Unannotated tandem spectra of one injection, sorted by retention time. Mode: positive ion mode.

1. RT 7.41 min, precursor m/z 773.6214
m/z: 184.0734 Int.: 0.34, m/z: 185.0762 Int.: 0.04, m/z: 579.5345 Int.: 0.25, m/z: 580.5402 Int.: 0.02, m/z: 581.5398 Int.: 0.01, m/z: 582.5451 Int.: 0.05, m/z: 720.5632 Int.: 0.03, m/z: 723.5641 Int.: 0.03, m/z: 732.5906 Int.: 0.33, m/z: 773.6267 Int.: 1.00

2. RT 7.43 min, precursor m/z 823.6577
m/z: 184.0737 Int.: 0.51, m/z: 185.0762 Int.: 0.03, m/z: 655.5648 Int.: 0.04, m/z: 765.6095 Int.: 0.01, m/z: 796.6219 Int.: 1.00, m/z: 812.6199 Int.: 0.01, m/z: 820.9960 Int.: 0.01

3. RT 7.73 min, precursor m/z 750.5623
m/z: 88.1126 Int.: 0.02, m/z: 439.2011 Int.: 0.05, m/z: 495.2641 Int.: 0.23, m/z: 551.3262 Int.: 0.24, m/z: 607.3893 Int.: 0.33, m/z: 663.4520 Int.: 1.00, m/z: 680.4810 Int.: 0.09, m/z: 750.5555 Int.: 0.27

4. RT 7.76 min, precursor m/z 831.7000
m/z: 184.0729 Int.: 0.34, m/z: 755.6367 Int.: 0.01, m/z: 773.6498 Int.: 1.00, m/z: 831.6901 Int.: 0.18

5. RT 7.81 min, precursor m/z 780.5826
m/z: 184.0734 Int.: 0.17, m/z: 389.3049 Int.: 0.03, m/z: 392.2914 Int.: 0.01, m/z: 597.4851 Int.: 0.01, m/z: 639.5695 Int.: 0.01, m/z: 721.4836 Int.: 0.01, m/z: 762.5999 Int.: 1.00

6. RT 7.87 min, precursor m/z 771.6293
m/z: 124.9988 Int.: 0.02, m/z: 184.0723 Int.: 0.86, m/z: 185.0757 Int.: 0.11, m/z: 264.2680 Int.: 0.13, m/z: 612.6041 Int.: 0.32, m/z: 630.5491 Int.: 0.02, m/z: 630.6153 Int.: 1.00, m/z: 710.5760 Int.: 0.04, m/z: 753.6254 Int.: 0.16

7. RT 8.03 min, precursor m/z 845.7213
m/z: 184.0730 Int.: 0.19, m/z: 758.5684 Int.: 0.01, m/z: 786.5526 Int.: 0.01, m/z: 787.5966 Int.: 0.06, m/z: 787.6685 Int.: 1.00, m/z: 845.7185 Int.: 0.16

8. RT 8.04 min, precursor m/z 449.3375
m/z: 59.0625 Int.: 0.30, m/z: 149.0226 Int.: 1.00, m/z: 167.0335 Int.: 0.15, m/z: 191.0705 Int.: 0.08, m/z: 209.0801 Int.: 0.07, m/z: 209.1034 Int.: 0.01, m/z: 279.1600 Int.: 0.08, m/z: 391.2843 Int.: 0.19

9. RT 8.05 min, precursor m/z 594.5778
m/z: 149.0230 Int.: 1.00, m/z: 167.0332 Int.: 0.19, m/z: 209.0796 Int.: 0.14, m/z: 236.2370 Int.: 0.27, m/z: 264.2684 Int.: 0.09, m/z: 279.1624 Int.: 0.14, m/z: 391.2841 Int.: 0.29, m/z: 436.3396 Int.: 0.07, m/z: 449.3345 Int.: 0.12, m/z: 576.5655 Int.: 0.34

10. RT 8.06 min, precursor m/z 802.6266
m/z: 184.0734 Int.: 0.43, m/z: 185.0758 Int.: 0.02, m/z: 576.5712 Int.: 0.03, m/z: 684.1960 Int.: 0.04, m/z: 734.5753 Int.: 0.03, m/z: 781.6652 Int.: 0.02, m/z: 799.6663 Int.: 1.00

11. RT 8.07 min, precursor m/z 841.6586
m/z: 184.0730 Int.: 0.28, m/z: 652.6011 Int.: 0.01, m/z: 776.5923 Int.: 0.02, m/z: 795.6618 Int.: 0.02, m/z: 813.6812 Int.: 0.36, m/z: 824.6503 Int.: 1.00, m/z: 835.6687 Int.: 0.06, m/z: 836.6701 Int.: 0.02

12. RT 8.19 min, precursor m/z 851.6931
m/z: 184.0731 Int.: 0.35, m/z: 185.0760 Int.: 0.04, m/z: 652.5991 Int.: 0.16, m/z: 776.5910 Int.: 0.30, m/z: 792.5624 Int.: 0.03, m/z: 835.6649 Int.: 1.00

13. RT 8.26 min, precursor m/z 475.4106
m/z: 121.0677 Int.: 0.04, m/z: 149.0599 Int.: 0.01, m/z: 301.1436 Int.: 0.11, m/z: 413.2645 Int.: 1.00, m/z: 413.2865 Int.: 0.22

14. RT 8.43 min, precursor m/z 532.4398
m/z: 143.0151 Int.: 0.05, m/z: 149.0226 Int.: 1.00, m/z: 167.0340 Int.: 0.17, m/z: 191.0691 Int.: 0.09, m/z: 209.0806 Int.: 0.09, m/z: 279.1605 Int.: 0.09, m/z: 329.2141 Int.: 0.06, m/z: 391.2837 Int.: 0.32, m/z: 436.3411 Int.: 0.07, m/z: 515.4123 Int.: 0.09

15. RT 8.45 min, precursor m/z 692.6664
m/z: 59.0629 Int.: 0.03, m/z: 313.2742 Int.: 0.10, m/z: 327.2884 Int.: 0.03, m/z: 341.3048 Int.: 0.09, m/z: 369.3520 Int.: 0.02, m/z: 436.3402 Int.: 0.02, m/z: 579.5328 Int.: 0.84, m/z: 614.5667 Int.: 0.11, m/z: 619.5269 Int.: 1.00, m/z: 692.6594 Int.: 0.10

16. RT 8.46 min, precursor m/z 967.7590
m/z: 184.0726 Int.: 0.01, m/z: 579.5336 Int.: 0.06, m/z: 619.5264 Int.: 0.08, m/z: 692.6606 Int.: 0.01, m/z: 775.5256 Int.: 0.01, m/z: 799.6741 Int.: 0.01, m/z: 834.5941 Int.: 0.11, m/z: 834.6763 Int.: 1.00, m/z: 967.7652 Int.: 0.16

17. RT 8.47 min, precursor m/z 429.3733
m/z: 149.0211 Int.: 0.24, m/z: 165.0899 Int.: 0.26, m/z: 195.0169 Int.: 0.14, m/z: 219.0573 Int.: 0.21, m/z: 219.0849 Int.: 0.10, m/z: 237.0625 Int.: 0.10, m/z: 279.0898 Int.: 0.22, m/z: 301.1410 Int.: 0.12, m/z: 413.2641 Int.: 1.00, m/z: 429.3686 Int.: 0.25

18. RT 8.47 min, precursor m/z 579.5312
m/z: 149.0228 Int.: 0.15, m/z: 165.0914 Int.: 0.29, m/z: 177.0425 Int.: 0.12, m/z: 195.0180 Int.: 0.06, m/z: 205.1190 Int.: 0.07, m/z: 219.0860 Int.: 0.08, m/z: 279.0945 Int.: 0.25, m/z: 413.2647 Int.: 1.00, m/z: 429.3717 Int.: 0.49, m/z: 579.5374 Int.: 0.14

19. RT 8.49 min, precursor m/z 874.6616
m/z: 184.0727 Int.: 0.13, m/z: 264.2684 Int.: 0.09, m/z: 612.6099 Int.: 0.06, m/z: 630.6151 Int.: 0.50, m/z: 648.6226 Int.: 0.10, m/z: 680.6638 Int.: 0.24, m/z: 706.6786 Int.: 1.00, m/z: 815.5863 Int.: 0.06, m/z: 816.6995 Int.: 0.21, m/z: 874.6651 Int.: 0.86

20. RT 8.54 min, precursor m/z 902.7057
m/z: 184.0725 Int.: 0.23, m/z: 644.5952 Int.: 0.04, m/z: 670.6094 Int.: 0.07, m/z: 703.5659 Int.: 0.08, m/z: 739.6331 Int.: 0.13, m/z: 815.6961 Int.: 0.03, m/z: 842.6675 Int.: 0.09, m/z: 842.7154 Int.: 0.07, m/z: 876.6847 Int.: 1.00, m/z: 902.7012 Int.: 0.51

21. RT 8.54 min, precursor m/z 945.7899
m/z: 59.0623 Int.: 0.04, m/z: 184.0731 Int.: 0.14, m/z: 670.6094 Int.: 0.06, m/z: 703.5666 Int.: 0.09, m/z: 739.6349 Int.: 0.08, m/z: 842.6630 Int.: 0.08, m/z: 842.7169 Int.: 0.07, m/z: 876.6830 Int.: 1.00, m/z: 902.6976 Int.: 0.96, m/z: 945.7865 Int.: 0.71

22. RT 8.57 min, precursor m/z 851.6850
m/z: 184.0731 Int.: 0.03, m/z: 654.6138 Int.: 0.18, m/z: 778.6074 Int.: 0.32, m/z: 837.6812 Int.: 1.00

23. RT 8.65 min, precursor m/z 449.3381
m/z: 59.0626 Int.: 1.00, m/z: 121.0279 Int.: 0.01, m/z: 149.0238 Int.: 0.48, m/z: 167.0341 Int.: 0.05, m/z: 191.0722 Int.: 0.02, m/z: 209.0817 Int.: 0.01, m/z: 391.2822 Int.: 0.11, m/z: 436.3395 Int.: 0.14

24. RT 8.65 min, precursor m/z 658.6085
m/z: 149.0235 Int.: 0.25, m/z: 167.0359 Int.: 0.09, m/z: 252.2666 Int.: 0.05, m/z: 264.2666 Int.: 0.24, m/z: 278.2841 Int.: 0.05, m/z: 391.2896 Int.: 0.15, m/z: 436.3428 Int.: 0.24, m/z: 449.3406 Int.: 0.19, m/z: 618.6220 Int.: 0.36, m/z: 658.6063 Int.: 1.00

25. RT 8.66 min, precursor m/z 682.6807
m/z: 59.0631 Int.: 0.08, m/z: 149.0231 Int.: 0.04, m/z: 191.0673 Int.: 0.04, m/z: 264.2697 Int.: 0.06, m/z: 391.2832 Int.: 0.11, m/z: 436.3400 Int.: 0.11, m/z: 449.3422 Int.: 0.08, m/z: 618.6164 Int.: 0.17, m/z: 658.6096 Int.: 1.00, m/z: 682.6794 Int.: 0.09

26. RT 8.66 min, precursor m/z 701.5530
m/z: 264.2674 Int.: 0.08, m/z: 311.2223 Int.: 0.06, m/z: 369.3512 Int.: 0.53, m/z: 391.2828 Int.: 0.10, m/z: 436.3402 Int.: 0.07, m/z: 581.5500 Int.: 0.09, m/z: 618.6213 Int.: 0.21, m/z: 658.6078 Int.: 1.00, m/z: 682.6799 Int.: 0.10, m/z: 701.5522 Int.: 0.27

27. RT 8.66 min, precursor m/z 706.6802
m/z: 59.0633 Int.: 0.24, m/z: 264.2709 Int.: 0.08, m/z: 369.3507 Int.: 0.35, m/z: 371.3614 Int.: 0.07, m/z: 618.6161 Int.: 0.12, m/z: 658.6091 Int.: 1.00, m/z: 682.6760 Int.: 0.09, m/z: 696.6808 Int.: 0.09, m/z: 701.5504 Int.: 0.50, m/z: 706.6813 Int.: 0.35

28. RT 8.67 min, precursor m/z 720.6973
m/z: 369.3506 Int.: 0.60, m/z: 436.3425 Int.: 0.13, m/z: 618.6164 Int.: 0.37, m/z: 619.6218 Int.: 0.13, m/z: 658.6123 Int.: 1.00, m/z: 682.6870 Int.: 0.13, m/z: 701.5472 Int.: 0.36, m/z: 706.5909 Int.: 0.13, m/z: 706.6794 Int.: 0.81, m/z: 720.7032 Int.: 0.18

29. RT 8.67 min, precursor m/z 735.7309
m/z: 184.0713 Int.: 0.15, m/z: 369.3512 Int.: 0.55, m/z: 658.6116 Int.: 1.00, m/z: 696.5870 Int.: 0.16, m/z: 701.5469 Int.: 0.41, m/z: 701.5938 Int.: 0.16, m/z: 706.5864 Int.: 0.25, m/z: 706.6835 Int.: 0.58, m/z: 720.5551 Int.: 0.26, m/z: 720.6995 Int.: 0.21

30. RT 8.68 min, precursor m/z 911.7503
m/z: 184.0726 Int.: 0.11, m/z: 369.3534 Int.: 0.12, m/z: 596.4748 Int.: 0.09, m/z: 658.6118 Int.: 0.41, m/z: 701.5471 Int.: 0.21, m/z: 706.6799 Int.: 0.26, m/z: 735.5906 Int.: 0.10, m/z: 763.6035 Int.: 0.89, m/z: 876.7109 Int.: 1.00, m/z: 891.7025 Int.: 0.77

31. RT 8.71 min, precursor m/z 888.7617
m/z: 184.0722 Int.: 0.09, m/z: 545.4598 Int.: 0.01, m/z: 547.4706 Int.: 0.03, m/z: 597.4860 Int.: 0.03, m/z: 782.6249 Int.: 0.02, m/z: 801.6848 Int.: 0.01, m/z: 825.6953 Int.: 0.10, m/z: 841.7108 Int.: 1.00, m/z: 853.7172 Int.: 0.11, m/z: 888.7606 Int.: 0.53

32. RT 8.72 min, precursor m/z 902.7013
m/z: 184.0732 Int.: 0.35, m/z: 575.5029 Int.: 0.72, m/z: 603.4614 Int.: 0.31, m/z: 605.4761 Int.: 0.65, m/z: 629.4764 Int.: 1.00, m/z: 631.4910 Int.: 0.39, m/z: 841.7134 Int.: 0.28, m/z: 885.7177 Int.: 0.33, m/z: 888.6764 Int.: 0.22, m/z: 888.7623 Int.: 0.54

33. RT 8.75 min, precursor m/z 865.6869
m/z: 230.2468 Int.: 0.01, m/z: 369.3497 Int.: 0.02, m/z: 579.5340 Int.: 0.13, m/z: 618.6132 Int.: 0.01, m/z: 631.6205 Int.: 0.01, m/z: 650.6425 Int.: 0.03, m/z: 668.6539 Int.: 0.07, m/z: 694.5373 Int.: 0.02, m/z: 694.6820 Int.: 0.40, m/z: 865.6897 Int.: 1.00

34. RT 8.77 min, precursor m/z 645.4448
m/z: 250.2524 Int.: 0.14, m/z: 252.2669 Int.: 0.04, m/z: 264.2683 Int.: 0.44, m/z: 268.2650 Int.: 0.03, m/z: 282.2792 Int.: 0.06, m/z: 588.6075 Int.: 0.03, m/z: 600.6055 Int.: 0.07, m/z: 618.6176 Int.: 1.00, m/z: 636.6285 Int.: 0.18, m/z: 645.4421 Int.: 0.22

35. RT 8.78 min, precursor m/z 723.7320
m/z: 250.2520 Int.: 0.07, m/z: 264.2682 Int.: 0.21, m/z: 293.2096 Int.: 0.04, m/z: 369.3513 Int.: 0.38, m/z: 370.3542 Int.: 0.24, m/z: 600.6047 Int.: 0.07, m/z: 618.6171 Int.: 1.00, m/z: 636.6248 Int.: 0.18, m/z: 645.4396 Int.: 0.45, m/z: 723.7344 Int.: 0.08

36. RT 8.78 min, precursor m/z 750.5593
m/z: 264.2690 Int.: 0.16, m/z: 369.3502 Int.: 0.51, m/z: 370.3539 Int.: 0.36, m/z: 600.6126 Int.: 0.09, m/z: 618.6145 Int.: 1.00, m/z: 636.6246 Int.: 0.20, m/z: 645.4410 Int.: 0.50, m/z: 723.6148 Int.: 0.15, m/z: 723.7243 Int.: 0.09, m/z: 750.5555 Int.: 0.11

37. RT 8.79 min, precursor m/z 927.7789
m/z: 59.0618 Int.: 0.02, m/z: 184.0728 Int.: 0.08, m/z: 793.6306 Int.: 0.02, m/z: 829.7109 Int.: 0.12, m/z: 852.6849 Int.: 1.00, m/z: 927.7728 Int.: 0.37

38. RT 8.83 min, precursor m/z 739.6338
m/z: 59.0625 Int.: 0.26, m/z: 359.2192 Int.: 0.07, m/z: 369.3504 Int.: 0.36, m/z: 698.6036 Int.: 0.09, m/z: 703.5626 Int.: 0.74, m/z: 726.5487 Int.: 0.09, m/z: 726.6357 Int.: 0.49, m/z: 727.5600 Int.: 0.62, m/z: 727.6403 Int.: 0.20, m/z: 739.6293 Int.: 1.00

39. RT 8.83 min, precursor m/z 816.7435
m/z: 184.0730 Int.: 1.00, m/z: 185.0755 Int.: 0.10, m/z: 369.3517 Int.: 0.08, m/z: 698.6116 Int.: 0.03, m/z: 703.5596 Int.: 0.24, m/z: 726.6345 Int.: 0.14, m/z: 727.5607 Int.: 0.20, m/z: 727.6397 Int.: 0.09, m/z: 739.6320 Int.: 0.46, m/z: 798.6934 Int.: 0.03

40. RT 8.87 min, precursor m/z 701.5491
m/z: 293.2093 Int.: 0.11, m/z: 311.2209 Int.: 0.09, m/z: 333.2027 Int.: 0.08, m/z: 369.3507 Int.: 1.00, m/z: 632.6332 Int.: 0.47, m/z: 633.6381 Int.: 0.11, m/z: 650.6436 Int.: 0.11, m/z: 679.5643 Int.: 0.10, m/z: 696.5923 Int.: 0.14, m/z: 701.5458 Int.: 0.78

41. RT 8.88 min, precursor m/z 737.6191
m/z: 59.0624 Int.: 0.21, m/z: 88.1124 Int.: 0.25, m/z: 333.2057 Int.: 0.07, m/z: 369.3520 Int.: 0.42, m/z: 632.6351 Int.: 0.30, m/z: 633.6376 Int.: 0.07, m/z: 650.6443 Int.: 0.08, m/z: 701.5460 Int.: 0.95, m/z: 724.6220 Int.: 0.74, m/z: 737.6196 Int.: 1.00

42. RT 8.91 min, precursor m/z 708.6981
m/z: 59.0623 Int.: 0.32, m/z: 264.2670 Int.: 0.30, m/z: 282.2775 Int.: 0.03, m/z: 341.3042 Int.: 0.13, m/z: 383.3290 Int.: 0.04, m/z: 607.5649 Int.: 0.56, m/z: 614.6224 Int.: 0.07, m/z: 632.6315 Int.: 0.74, m/z: 642.5994 Int.: 0.07, m/z: 708.6970 Int.: 1.00

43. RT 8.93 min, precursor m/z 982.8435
m/z: 88.1129 Int.: 0.02, m/z: 637.4749 Int.: 0.01, m/z: 877.7218 Int.: 0.02, m/z: 912.7595 Int.: 0.01, m/z: 915.7043 Int.: 0.05, m/z: 915.7918 Int.: 0.01, m/z: 917.7183 Int.: 0.78, m/z: 947.7624 Int.: 0.01, m/z: 953.6368 Int.: 0.02, m/z: 953.7887 Int.: 1.00

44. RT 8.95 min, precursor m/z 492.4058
m/z: 102.1277 Int.: 0.08, m/z: 121.0278 Int.: 0.02, m/z: 149.0231 Int.: 1.00, m/z: 167.0334 Int.: 0.10, m/z: 191.0695 Int.: 0.03, m/z: 209.0793 Int.: 0.03, m/z: 279.0897 Int.: 0.02, m/z: 279.1591 Int.: 0.06, m/z: 391.2837 Int.: 0.14, m/z: 492.3994 Int.: 0.02

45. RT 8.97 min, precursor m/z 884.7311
m/z: 184.0730 Int.: 0.31, m/z: 587.4673 Int.: 0.05, m/z: 613.4858 Int.: 0.04, m/z: 672.6263 Int.: 0.33, m/z: 760.5843 Int.: 0.18, m/z: 782.5668 Int.: 0.23, m/z: 829.7112 Int.: 1.00, m/z: 849.6943 Int.: 0.05, m/z: 867.7044 Int.: 0.17, m/z: 884.7358 Int.: 0.19

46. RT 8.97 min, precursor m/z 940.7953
m/z: 575.5009 Int.: 0.12, m/z: 597.4876 Int.: 0.11, m/z: 672.6254 Int.: 0.10, m/z: 829.7136 Int.: 0.38, m/z: 853.7252 Int.: 1.00, m/z: 867.7056 Int.: 0.08, m/z: 884.7272 Int.: 0.15, m/z: 888.7600 Int.: 0.36, m/z: 905.7518 Int.: 0.09, m/z: 940.7919 Int.: 0.58

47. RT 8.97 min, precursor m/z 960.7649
m/z: 599.5031 Int.: 0.14, m/z: 829.7123 Int.: 0.41, m/z: 853.7249 Int.: 1.00, m/z: 877.7282 Int.: 0.19, m/z: 888.7671 Int.: 0.29, m/z: 905.7461 Int.: 0.15, m/z: 925.7285 Int.: 0.25, m/z: 940.7132 Int.: 0.21, m/z: 940.7923 Int.: 0.98, m/z: 960.7661 Int.: 0.70

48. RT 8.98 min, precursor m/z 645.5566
m/z: 121.0989 Int.: 0.11, m/z: 133.1023 Int.: 0.13, m/z: 135.1139 Int.: 0.09, m/z: 147.1148 Int.: 0.14, m/z: 151.1467 Int.: 0.08, m/z: 233.2277 Int.: 0.11, m/z: 280.0991 Int.: 0.07, m/z: 367.3359 Int.: 0.49, m/z: 369.3512 Int.: 1.00, m/z: 645.5633 Int.: 0.34

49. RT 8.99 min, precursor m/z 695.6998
m/z: 161.1315 Int.: 0.02, m/z: 264.2674 Int.: 0.08, m/z: 301.2156 Int.: 0.04, m/z: 369.3521 Int.: 0.43, m/z: 580.5394 Int.: 0.05, m/z: 632.6347 Int.: 0.21, m/z: 647.4588 Int.: 1.00, m/z: 650.6451 Int.: 0.07, m/z: 656.6505 Int.: 0.09, m/z: 669.5594 Int.: 0.38

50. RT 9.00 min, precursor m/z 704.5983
m/z: 264.2677 Int.: 0.06, m/z: 301.2160 Int.: 0.06, m/z: 369.3521 Int.: 1.00, m/z: 580.5378 Int.: 0.03, m/z: 632.6330 Int.: 0.17, m/z: 647.4581 Int.: 0.40, m/z: 650.6433 Int.: 0.05, m/z: 656.6483 Int.: 0.04, m/z: 669.5606 Int.: 0.28, m/z: 704.5934 Int.: 0.14

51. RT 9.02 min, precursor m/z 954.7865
m/z: 573.4859 Int.: 0.08, m/z: 575.5014 Int.: 0.12, m/z: 599.5042 Int.: 0.10, m/z: 613.4829 Int.: 0.14, m/z: 875.7119 Int.: 0.36, m/z: 878.7028 Int.: 0.64, m/z: 893.7245 Int.: 0.25, m/z: 903.7457 Int.: 0.33, m/z: 910.7311 Int.: 1.00, m/z: 954.7914 Int.: 0.68

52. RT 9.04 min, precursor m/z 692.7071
m/z: 59.0623 Int.: 0.82, m/z: 369.3525 Int.: 0.08, m/z: 478.3899 Int.: 1.00, m/z: 657.5604 Int.: 0.06, m/z: 657.5767 Int.: 0.07, m/z: 692.7022 Int.: 0.65

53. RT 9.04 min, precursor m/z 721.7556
m/z: 59.0626 Int.: 1.00, m/z: 88.1124 Int.: 0.24, m/z: 369.3517 Int.: 0.21, m/z: 370.3559 Int.: 0.27, m/z: 478.3921 Int.: 0.45, m/z: 580.5303 Int.: 0.08, m/z: 658.6471 Int.: 0.08, m/z: 692.5615 Int.: 0.06, m/z: 692.7012 Int.: 0.42, m/z: 721.7543 Int.: 0.52

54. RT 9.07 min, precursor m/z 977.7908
m/z: 575.5037 Int.: 0.04, m/z: 577.5109 Int.: 0.04, m/z: 599.4991 Int.: 0.04, m/z: 600.4998 Int.: 0.03, m/z: 851.7116 Int.: 0.19, m/z: 856.7380 Int.: 0.42, m/z: 867.7040 Int.: 0.10, m/z: 886.7491 Int.: 0.18, m/z: 891.7026 Int.: 1.00, m/z: 977.7916 Int.: 0.53

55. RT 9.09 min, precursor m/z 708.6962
m/z: 278.2825 Int.: 0.02, m/z: 317.2089 Int.: 0.08, m/z: 369.3513 Int.: 0.13, m/z: 632.6351 Int.: 0.03, m/z: 634.6479 Int.: 0.04, m/z: 646.6483 Int.: 0.15, m/z: 652.6591 Int.: 0.04, m/z: 664.6619 Int.: 0.03, m/z: 685.5536 Int.: 1.00, m/z: 708.6960 Int.: 0.05

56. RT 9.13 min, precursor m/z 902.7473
m/z: 573.4865 Int.: 0.04, m/z: 575.5019 Int.: 0.15, m/z: 597.4842 Int.: 0.11, m/z: 605.4770 Int.: 0.04, m/z: 629.4754 Int.: 0.06, m/z: 815.6971 Int.: 0.06, m/z: 853.7271 Int.: 0.59, m/z: 867.7285 Int.: 0.17, m/z: 888.7639 Int.: 0.16, m/z: 902.7346 Int.: 1.00

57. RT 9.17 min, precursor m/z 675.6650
m/z: 360.3518 Int.: 0.19, m/z: 369.3515 Int.: 0.15, m/z: 640.6281 Int.: 1.00, m/z: 647.4564 Int.: 0.05, m/z: 647.5728 Int.: 0.02, m/z: 658.6398 Int.: 0.01, m/z: 671.5755 Int.: 0.12, m/z: 675.6643 Int.: 0.11

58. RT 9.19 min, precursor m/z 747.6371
m/z: 59.0625 Int.: 0.34, m/z: 369.3518 Int.: 0.91, m/z: 671.5766 Int.: 0.06, m/z: 695.5731 Int.: 0.08, m/z: 711.5683 Int.: 0.47, m/z: 716.6307 Int.: 0.09, m/z: 730.6128 Int.: 0.08, m/z: 734.5696 Int.: 0.08, m/z: 734.6441 Int.: 0.76, m/z: 747.6392 Int.: 1.00

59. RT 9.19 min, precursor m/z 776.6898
m/z: 88.1131 Int.: 0.41, m/z: 184.0728 Int.: 0.36, m/z: 369.3504 Int.: 0.07, m/z: 711.5688 Int.: 0.08, m/z: 734.6450 Int.: 0.09, m/z: 747.6357 Int.: 0.20, m/z: 758.5649 Int.: 0.75, m/z: 758.6439 Int.: 0.06, m/z: 760.5838 Int.: 1.00, m/z: 776.6901 Int.: 0.68

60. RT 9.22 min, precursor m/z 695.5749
m/z: 319.2262 Int.: 0.02, m/z: 327.2414 Int.: 0.02, m/z: 369.3521 Int.: 0.41, m/z: 580.5330 Int.: 0.03, m/z: 640.6299 Int.: 0.15, m/z: 671.5743 Int.: 0.05, m/z: 680.6226 Int.: 1.00, m/z: 688.5733 Int.: 0.67, m/z: 688.6545 Int.: 0.03, m/z: 695.5799 Int.: 0.21

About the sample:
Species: Homo sapiens
This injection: material: plasma
Dataset: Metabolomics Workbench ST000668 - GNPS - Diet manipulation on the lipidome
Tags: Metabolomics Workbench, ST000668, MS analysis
